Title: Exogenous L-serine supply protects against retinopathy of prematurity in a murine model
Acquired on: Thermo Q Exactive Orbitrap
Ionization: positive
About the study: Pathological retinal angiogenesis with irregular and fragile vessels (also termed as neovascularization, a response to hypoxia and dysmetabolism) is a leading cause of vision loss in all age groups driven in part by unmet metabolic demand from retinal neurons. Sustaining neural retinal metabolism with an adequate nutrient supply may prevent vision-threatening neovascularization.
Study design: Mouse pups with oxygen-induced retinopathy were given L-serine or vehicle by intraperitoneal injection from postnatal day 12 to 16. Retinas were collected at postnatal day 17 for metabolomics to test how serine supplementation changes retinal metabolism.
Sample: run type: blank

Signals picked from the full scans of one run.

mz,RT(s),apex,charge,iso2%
177.127,235,6.6e3,-,-
137.046,235,5.8e3,-,-
751.564,237,7.6e3,-,-
224.044,237,5.9e3,-,-
393.284,238,1.4e4,-,-
429.011,238,8.5e3,-,-
234.911,238,7.2e3,-,-
221.858,238,6.5e3,-,-
228.195,238,5.7e3,-,-
182.138,239,7.2e3,-,-
368.424,239,6.6e3,-,-
159.157,241,5.7e3,-,-
376.258,242,1.2e4,-,-
265.002,242,8.7e3,-,-
115.050,242,6.3e3,-,-
256.174,243,3.7e4,-,-
204.122,243,8.8e3,-,-
309.226,243,6.0e3,-,-
304.174,243,5.5e3,-,-
163.038,245,1.1e4,-,-
87.092,247,6.1e3,-,-
350.077,247,5.7e3,-,-
145.014,249,4.3e4,-,-
144.950,250,4.1e4,-,-
227.174,250,1.7e4,-,-
116.016,250,1.6e4,-,-
163.050,250,7.0e3,-,-
181.085,250,7.0e3,-,-
156.149,250,6.3e3,-,-
161.091,250,5.7e3,-,-
146.947,251,1.9e4,-,-
121.011,251,7.2e3,-,-
108.056,253,4.1e4,-,-
165.076,253,1.6e4,-,-
156.076,253,1.5e4,-,-
151.097,253,1.5e4,-,-
164.092,253,1.1e4,-,-
150.102,253,1.1e4,-,-
164.081,253,9.5e3,-,-
145.097,253,9.3e3,-,-
